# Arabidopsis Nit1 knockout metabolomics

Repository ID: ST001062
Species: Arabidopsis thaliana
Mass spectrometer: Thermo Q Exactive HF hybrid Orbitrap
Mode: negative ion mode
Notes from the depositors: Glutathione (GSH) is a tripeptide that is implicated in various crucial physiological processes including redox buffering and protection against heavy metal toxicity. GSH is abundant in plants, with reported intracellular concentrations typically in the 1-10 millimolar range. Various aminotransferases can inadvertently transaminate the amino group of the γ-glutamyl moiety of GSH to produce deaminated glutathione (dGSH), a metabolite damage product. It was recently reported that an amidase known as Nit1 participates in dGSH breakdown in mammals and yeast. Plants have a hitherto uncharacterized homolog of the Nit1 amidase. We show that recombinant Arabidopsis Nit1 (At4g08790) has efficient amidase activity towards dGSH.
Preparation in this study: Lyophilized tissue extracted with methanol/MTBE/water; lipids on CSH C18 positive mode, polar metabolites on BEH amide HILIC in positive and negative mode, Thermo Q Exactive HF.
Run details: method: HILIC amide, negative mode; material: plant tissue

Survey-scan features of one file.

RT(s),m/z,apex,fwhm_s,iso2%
397,96.968,1.0e6,3,-
397,220.028,8.7e5,2,-
397,373.081,7.8e5,3,-
397,226.012,6.4e5,6,-
397,163.024,6.2e5,3,-
397,72.942,6.1e5,4,-
397,139.998,5.7e5,2,-
397,219.014,5.3e5,4,-
397,147.029,5.3e5,5,-
397,87.007,5.2e5,5,-
397,135.894,4.5e5,9,-
397,156.846,3.9e5,5,-
397,172.957,2.8e5,4,-
397,227.056,2.7e5,4,-
397,132.922,2.4e5,3,-
398,134.894,3.4e6,9,-
398,82.971,4.3e5,3,-
398,478.155,2.4e5,2,-
398,514.131,2.4e5,2,-
399,191.034,2.2e6,3,-
399,96.968,1.0e6,2,-
399,179.107,6.5e5,4,-
399,233.096,5.3e5,2,-
399,385.041,4.6e5,3,-
399,174.946,3.9e5,4,-
399,475.065,3.7e5,2,-
399,731.197,3.6e5,2,-
399,389.124,3.1e5,4,-
399,362.065,2.4e5,2,-
399,142.998,3.7e6,6,-
399,92.927,2.5e6,3,-
399,208.934,1.5e6,2,-
399,223.097,1.2e6,3,-
399,182.031,1.1e6,5,-
399,210.931,8.1e5,2,-
399,190.035,6.1e5,2,-
399,353.172,4.7e5,3,-
399,551.178,3.2e5,2,-
399,428.164,3.1e5,5,-
399,96.921,3.0e5,4,-
399,194.905,2.8e5,4,-
399,165.040,2.7e5,7,-
399,274.084,2.6e5,2,-
399,349.187,2.5e5,2,-
399,441.117,2.5e5,2,-
399,144.869,2.3e5,4,-
400,208.985,3.0e6,6,36
400,191.019,2.9e6,7,-
400,129.018,2.6e6,7,-
400,111.008,2.5e6,6,-
400,94.924,1.9e6,2,-
400,89.023,1.7e6,1,-
400,775.187,1.6e6,2,38
400,71.012,1.2e6,4,-
400,85.028,1.1e6,7,-
400,108.901,1.0e6,4,-
400,176.074,1.0e6,2,-
400,289.129,8.1e5,2,-
400,175.024,8.0e5,7,-
400,109.028,8.0e5,2,-
400,110.898,7.3e5,2,-
400,183.029,7.3e5,2,-
400,214.996,6.8e5,3,-
400,204.030,5.8e5,2,-
400,252.008,5.2e5,2,-
400,354.156,5.2e5,2,-
400,369.096,4.8e5,2,-
400,115.002,4.7e5,9,-
400,277.068,4.3e5,2,-
400,277.123,4.3e5,2,-
400,535.146,4.0e5,4,-
400,83.013,3.8e5,7,-
400,188.092,3.7e5,7,-
400,120.011,3.7e5,4,-
400,133.013,3.7e5,7,-
400,132.044,3.5e5,2,-
400,239.067,3.5e5,2,-
400,170.832,3.4e5,6,-
400,355.103,3.3e5,2,-
400,181.017,3.3e5,6,-
400,120.995,2.9e5,6,-
400,231.064,2.8e5,2,-
400,116.927,2.8e5,27,-
400,313.045,2.7e5,2,-
400,189.076,2.5e5,3,-
400,189.070,2.5e5,2,-
400,457.245,2.5e5,4,-
400,335.135,2.5e5,2,-
400,319.031,2.4e5,9,-
400,212.927,2.4e5,3,-
400,216.993,2.3e5,3,-
400,218.030,3.2e6,5,-
400,345.083,2.0e6,2,-
400,255.822,2.0e6,4,-
400,117.018,1.7e6,2,-
400,221.030,1.3e6,2,-
400,100.003,1.3e6,2,-
400,153.868,1.1e6,5,-
400,259.082,9.5e5,2,-
400,317.101,9.5e5,2,26
400,101.023,7.7e5,11,-
400,259.816,7.5e5,4,-
400,72.992,7.1e5,4,-
400,149.045,6.3e5,2,-
400,172.007,5.2e5,2,-
400,158.846,5.1e5,7,-
400,338.089,3.8e5,2,-
400,134.864,3.7e5,26,-
400,245.007,3.6e5,3,-
400,233.030,3.2e5,8,-
400,366.096,3.1e5,1,-
400,447.151,2.9e5,2,-
400,166.832,2.6e5,3,-
400,311.071,2.4e5,2,-
400,108.020,2.3e5,1,-
400,341.088,2.3e5,2,-
401,321.038,2.2e6,3,33
401,257.819,2.1e6,4,-
401,408.079,1.1e6,3,-
401,132.867,5.6e5,23,-
401,540.140,5.2e5,2,-
401,71.265,4.7e5,3,-
401,691.174,4.1e5,1,-
401,537.111,3.9e5,2,-
401,124.039,3.5e5,3,-
401,71.266,2.6e5,3,-
401,113.023,2.4e5,5,-
401,631.153,1.3e6,2,-
401,205.839,7.9e5,4,-
401,207.836,7.7e5,4,-
401,155.865,6.4e5,10,-
401,231.931,5.6e5,3,-
401,263.117,3.5e5,3,-
401,209.833,2.5e5,4,-
401,152.011,2.5e5,3,-
402,571.131,2.4e6,2,-
402,91.002,1.8e6,6,-
402,477.089,1.8e6,3,5
402,348.057,1.7e6,3,-
402,480.118,6.9e5,2,-
402,445.903,3.6e5,3,-
402,447.900,2.7e5,2,-
402,152.001,2.9e5,3,-
402,208.064,2.7e5,3,-
402,187.860,2.4e5,3,-
403,254.015,2.7e6,5,-
403,197.066,2.3e6,4,-
403,100.003,1.4e6,2,-
403,201.802,1.1e6,4,-
403,337.104,7.9e5,2,-
403,358.994,3.9e5,2,-
403,214.056,2.4e5,3,-
403,158.045,1.3e6,7,-
403,108.901,1.2e6,2,-
403,110.898,8.8e5,2,-
403,135.920,6.8e5,2,-
403,162.939,5.2e5,2,-
403,236.005,4.7e5,2,-
403,177.043,3.3e5,2,-
403,386.013,2.9e5,2,-
403,321.092,2.8e5,2,-
403,146.965,2.7e5,2,-
403,137.917,2.6e5,2,-
403,133.050,3.2e6,3,-
403,118.930,5.4e5,1,-
403,81.045,2.9e5,2,-
403,147.065,2.3e5,2,-
404,286.854,2.4e5,2,-
404,219.014,6.3e5,3,-
404,463.049,3.6e5,3,-
404,253.002,2.5e5,2,-
405,203.082,1.6e6,2,-
405,124.990,1.2e6,3,6
405,287.044,9.3e5,2,6
406,248.033,2.5e6,3,8
406,233.078,6.8e5,3,-
406,143.045,3.3e5,3,-
406,415.956,2.3e5,3,-
407,128.952,6.7e5,7,-
407,378.204,5.7e5,2,-
407,739.211,5.0e5,2,10
408,499.219,2.5e5,2,-
408,128.984,6.6e5,3,-
408,343.107,6.6e5,3,-
409,128.949,2.9e5,9,-
411,128.952,1.1e6,5,-
412,339.108,3.4e5,3,-
412,61.987,1.7e6,2,-
412,128.985,1.3e6,4,-
412,131.960,3.2e5,9,-
413,128.954,9.8e5,5,-
414,128.964,1.4e6,9,-
414,130.086,1.3e6,3,-
414,214.048,5.8e5,2,-
414,632.729,2.5e6,6,47
414,716.691,1.1e6,6,58
414,478.088,9.5e5,2,13
414,562.050,5.1e5,2,-
414,384.840,4.9e5,6,-
414,636.726,3.1e5,4,-
414,884.613,2.6e5,5,-
414,468.801,5.1e5,5,-
415,552.763,4.3e5,6,-
415,128.557,3.2e5,4,-
415,297.886,1.5e6,6,-
415,800.652,6.1e5,5,74
415,74.220,3.6e5,6,-
415,129.361,3.0e5,3,-
415,467.807,2.4e5,4,-
417,91.002,1.5e6,4,-
418,61.987,1.5e6,5,-
418,133.049,2.4e5,2,-
418,385.114,2.4e5,2,-
418,101.023,3.2e5,10,-
418,220.047,2.8e5,2,-
419,352.104,6.8e5,2,-
419,449.142,3.7e5,2,-
420,61.987,1.9e6,1,-
420,162.059,2.8e5,3,-
422,145.949,5.1e5,4,-
422,181.071,4.6e5,3,-
422,325.108,2.3e5,2,-
422,351.157,3.3e5,4,-
422,327.130,3.1e5,3,-
422,277.119,2.8e5,3,-
423,101.023,4.8e5,4,-
423,389.113,2.6e5,3,-
423,145.949,5.9e5,1,-
424,99.008,3.4e5,6,-
424,133.049,1.3e6,4,-
424,351.177,1.1e6,3,-
424,214.048,9.7e5,3,6
424,341.124,2.6e5,3,-
424,304.104,2.3e5,3,-
425,130.086,3.0e6,3,-
425,71.013,2.3e5,5,-
426,61.987,3.5e6,7,-
426,266.088,2.5e6,7,2
426,119.034,1.8e6,7,1
426,220.082,1.4e6,6,-
426,219.014,9.2e5,10,3
426,351.069,8.3e5,2,8
426,145.949,7.8e5,3,-
426,100.039,2.8e5,6,-
426,166.036,2.6e5,2,-
426,133.050,1.4e6,2,-
426,345.083,3.3e5,3,-
426,299.077,3.1e5,3,-
426,71.013,3.1e5,2,-
426,100.932,2.6e5,3,-
427,111.008,2.4e5,6,-
428,142.998,2.3e6,5,1
428,330.120,1.6e6,3,2
428,173.008,1.6e6,6,-
428,196.028,1.3e6,5,5
428,145.949,7.3e5,5,-
428,99.008,6.1e5,10,-
428,327.130,3.9e5,3,-
428,113.023,3.2e5,4,-
428,414.081,2.5e5,3,-
428,189.040,2.2e6,3,1
428,352.104,8.6e5,3,4
430,61.987,3.2e6,2,-
431,340.126,3.3e5,3,-
431,269.088,6.9e5,4,-
432,210.044,3.6e5,2,-
433,329.088,3.2e5,3,-
434,464.073,9.9e5,2,11
434,116.034,3.0e5,2,-
435,101.023,1.5e6,5,-
435,327.130,6.5e5,4,-
435,129.975,4.8e5,9,-
435,71.013,2.3e6,4,-
435,255.072,1.9e6,11,2
435,91.002,1.6e6,21,-
435,75.007,8.7e5,12,-
435,162.939,6.4e5,16,-
435,145.949,6.3e5,4,-
435,116.034,5.1e5,2,-
435,99.008,4.9e5,2,-
435,296.099,4.6e5,3,-
436,87.007,5.2e5,5,-
436,283.069,4.1e5,2,-
436,131.034,5.9e5,2,-
437,101.023,1.6e6,2,-
437,145.949,4.2e5,7,-
438,259.049,8.7e5,2,4
438,209.009,4.7e5,3,-
438,155.009,3.4e5,2,-
438,85.028,5.0e5,5,-
438,239.020,2.6e5,3,-
439,91.002,1.7e6,3,-
439,148.043,1.5e6,3,-
439,340.125,1.7e6,3,-
439,227.019,4.5e5,3,-
440,146.965,1.0e6,9,-
440,111.008,5.1e5,7,-
440,428.196,2.3e5,2,-
440,223.065,8.2e5,9,-
440,219.077,5.9e5,2,-
440,403.125,4.4e5,4,-
440,201.087,3.9e5,2,-
440,399.141,3.2e5,2,-
440,384.097,3.0e5,3,-
441,100.932,1.1e6,9,-
442,101.023,3.9e6,5,-
442,385.114,2.3e6,2,-
442,91.002,1.6e6,6,-
442,469.076,3.4e5,2,-
442,453.102,2.7e5,2,-
442,338.110,8.7e5,19,-
442,99.008,6.9e5,8,-
442,176.002,5.3e5,5,-
442,344.099,4.2e5,3,-
442,147.065,3.9e5,21,-
442,374.112,3.2e5,9,-
443,129.018,8.9e5,5,-
443,339.112,3.8e5,3,-
443,231.099,2.6e5,2,-
443,128.958,2.4e6,6,-
443,146.965,9.5e5,3,-
443,471.151,7.2e5,5,-
443,95.013,6.5e5,5,-
443,226.035,3.3e5,3,-
443,169.040,3.1e5,2,-
444,315.072,8.3e5,4,-
444,142.050,7.8e5,2,-
444,322.114,7.0e5,3,-
445,233.030,6.7e5,3,-
445,154.998,6.4e5,14,-
445,323.080,5.1e5,2,-
445,553.142,3.5e5,2,-
445,207.029,3.2e5,6,-
445,158.045,3.1e6,22,-
445,149.045,2.8e6,12,-
445,142.998,1.8e6,13,-
445,85.028,1.6e6,11,-
445,100.932,1.3e6,8,-
445,129.018,1.2e6,8,-
445,244.119,1.0e6,6,-
445,95.013,8.8e5,7,-
445,163.024,8.2e5,15,-
445,194.049,8.0e5,4,-
445,125.023,6.9e5,7,-
445,383.065,6.8e5,9,-
445,174.076,4.5e5,3,-
445,299.098,4.2e5,6,-
445,367.105,3.9e5,4,-
445,60.513,3.8e5,11,-
445,223.025,3.6e5,3,-
445,73.028,3.5e5,12,-
445,115.920,3.5e5,17,-
445,370.064,3.4e5,5,-
445,165.040,3.4e5,9,-
445,189.059,3.2e5,10,-
445,264.073,3.1e5,10,-
445,403.125,3.1e5,2,-
445,218.049,3.0e5,2,-
445,353.073,3.0e5,10,-
445,97.028,2.9e5,6,-
445,401.076,2.8e5,2,-
445,213.088,2.6e5,2,-
445,256.059,2.5e5,22,-
446,131.034,3.2e6,9,-
446,203.056,1.3e6,2,-
446,61.996,5.6e5,5,-
446,63.991,4.0e5,12,-
446,89.038,2.8e5,6,-
446,115.039,2.3e5,7,-
446,356.122,2.3e5,3,-
448,128.034,3.6e6,34,-
448,340.125,2.7e6,3,-
448,87.007,2.0e6,13,-
448,99.008,1.0e6,4,-
448,129.975,7.7e5,11,-
448,114.027,6.9e5,10,-
448,179.065,5.5e5,10,-
448,179.063,4.9e5,11,-
448,112.987,4.6e5,15,-
448,179.011,4.3e5,11,-
448,179.046,4.3e5,12,-
448,179.101,2.9e5,7,-
448,120.037,2.6e5,11,-
448,242.063,2.3e5,9,-
448,315.072,1.0e6,3,-
449,128.958,2.4e6,4,-
449,193.053,1.7e6,5,9
449,99.008,9.7e5,4,-
449,373.118,9.2e5,5,-
449,202.072,5.6e5,6,-
449,144.922,3.5e5,20,-
449,160.007,2.3e5,3,-
449,313.114,2.1e6,8,-
449,341.109,5.9e5,3,-
449,61.978,3.8e5,14,-
450,101.023,3.3e6,2,-
451,146.965,1.9e6,7,-
451,100.932,1.1e6,5,-
451,191.019,8.5e5,15,-
451,358.099,7.8e5,4,-
